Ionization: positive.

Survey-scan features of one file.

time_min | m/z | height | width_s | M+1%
3.26 | 440.531 | 7.8e3 | 2 | 46
3.27 | 548.512 | 1.6e4 | 2 | -
3.27 | 548.261 | 1.4e4 | 2 | 80
3.27 | 730.677 | 1.3e4 | 2 | 109
3.27 | 733.392 | 9.9e3 | 3 | -
3.27 | 683.014 | 7.5e3 | 2 | 104
3.27 | 725.357 | 7.4e3 | 2 | 41
3.27 | 725.683 | 7.4e3 | 3 | -
3.27 | 666.346 | 5.2e3 | 2 | -
3.27 | 683.345 | 8.5e3 | 3 | -
3.27 | 676.597 | 5.6e3 | 3 | -
3.27 | 683.678 | 4.8e3 | 3 | -
3.28 | 553.530 | 1.0e4 | 2 | 65
3.28 | 740.701 | 8.3e3 | 2 | 114
3.28 | 738.027 | 5.3e3 | 3 | -
3.28 | 553.783 | 1.1e4 | 3 | 39
3.28 | 737.703 | 4.3e3 | 3 | -
3.30 | 126.996 | 4.3e3 | 4 | -
3.30 | 732.386 | 1.0e4 | 2 | -
3.30 | 732.138 | 6.0e3 | 2 | -
3.30 | 236.999 | 5.8e3 | 6 | -
3.30 | 471.945 | 4.7e3 | 2 | -
3.31 | 566.275 | 1.6e4 | 2 | 37
3.31 | 566.022 | 1.5e4 | 2 | 70
3.31 | 754.354 | 1.1e4 | 2 | 99
3.31 | 749.033 | 5.8e3 | 2 | 108
3.31 | 736.375 | 9.4e3 | 3 | -
3.31 | 666.861 | 7.8e3 | 3 | 81
3.31 | 557.309 | 5.5e3 | 3 | 63
3.31 | 712.366 | 5.4e3 | 3 | -
3.31 | 645.657 | 4.4e3 | 2 | 86
3.32 | 666.851 | 8.5e3 | 3 | 74
3.32 | 767.011 | 6.1e3 | 4 | -
3.32 | 667.348 | 5.8e3 | 3 | 38
3.32 | 743.391 | 2.5e4 | 2 | 122
3.32 | 285.131 | 1.3e4 | 2 | -
3.32 | 714.901 | 8.8e3 | 3 | -
3.32 | 575.995 | 6.4e3 | 3 | -
3.32 | 781.417 | 5.5e3 | 3 | 128
3.32 | 567.280 | 4.8e3 | 2 | 94
3.32 | 759.408 | 4.6e3 | 2 | -
3.33 | 705.141 | 2.7e4 | 4 | -
3.33 | 591.978 | 1.8e4 | 2 | 56
3.33 | 185.114 | 1.7e4 | 3 | -
3.33 | 987.723 | 1.1e4 | 2 | -
3.33 | 987.478 | 9.0e3 | 3 | 36
3.33 | 952.632 | 8.6e3 | 3 | -
3.33 | 952.525 | 8.2e3 | 4 | -
3.33 | 939.737 | 7.9e3 | 6 | -
3.33 | 766.704 | 7.5e3 | 3 | -
3.33 | 952.857 | 6.8e3 | 4 | -
3.33 | 567.535 | 6.1e3 | 2 | -
3.33 | 659.907 | 5.6e3 | 2 | -
3.33 | 988.227 | 4.9e3 | 2 | -
3.33 | 952.969 | 4.9e3 | 4 | -
3.33 | 756.039 | 4.4e3 | 2 | -
3.33 | 886.953 | 4.3e3 | 2 | 102
3.33 | 846.070 | 2.2e4 | 4 | -
3.33 | 705.312 | 2.1e4 | 4 | -
3.33 | 769.426 | 2.0e4 | 3 | -
3.33 | 846.170 | 1.8e4 | 3 | -
3.33 | 651.057 | 1.6e4 | 3 | -
3.33 | 714.726 | 1.4e4 | 3 | -
3.33 | 857.475 | 1.4e4 | 3 | -
3.33 | 705.478 | 1.3e4 | 3 | -
3.33 | 939.957 | 1.1e4 | 6 | -
3.33 | 627.317 | 9.7e3 | 2 | -
3.33 | 769.609 | 9.2e3 | 3 | -
3.33 | 846.371 | 8.8e3 | 4 | -
3.33 | 779.889 | 8.1e3 | 5 | -
3.33 | 472.275 | 7.0e3 | 3 | -
3.33 | 952.412 | 7.0e3 | 4 | 115
3.33 | 846.474 | 6.6e3 | 3 | -
3.33 | 333.136 | 6.0e3 | 2 | -
3.33 | 940.293 | 5.2e3 | 5 | -
3.33 | 604.293 | 4.7e3 | 3 | 117
3.33 | 453.475 | 4.2e3 | 2 | -
3.34 | 939.847 | 9.4e3 | 3 | -
3.34 | 762.381 | 9.1e3 | 2 | 67
3.34 | 905.917 | 6.9e3 | 4 | -
3.34 | 769.704 | 5.8e3 | 4 | -
3.34 | 689.015 | 5.6e3 | 2 | -
3.34 | 741.624 | 1.0e4 | 2 | 118
3.34 | 237.002 | 4.9e3 | 3 | -
3.34 | 728.973 | 4.3e3 | 2 | 114
3.35 | 240.150 | 2.2e4 | 3 | 16
3.35 | 869.920 | 7.8e3 | 2 | 91
3.35 | 940.187 | 7.4e3 | 3 | -
3.35 | 273.085 | 6.3e3 | 3 | -
3.35 | 819.397 | 5.8e3 | 2 | 69
3.35 | 906.106 | 4.5e3 | 3 | -
3.35 | 529.331 | 4.4e3 | 1 | -
3.35 | 678.849 | 2.6e4 | 2 | 79
3.35 | 370.506 | 1.6e4 | 2 | 57
3.35 | 940.070 | 1.0e4 | 6 | -
3.35 | 465.550 | 6.5e3 | 2 | 80
3.35 | 722.884 | 6.4e3 | 3 | 101
3.35 | 547.268 | 4.9e3 | 2 | 61
3.35 | 747.052 | 4.2e3 | 2 | 122
3.36 | 555.254 | 8.4e3 | 2 | 64
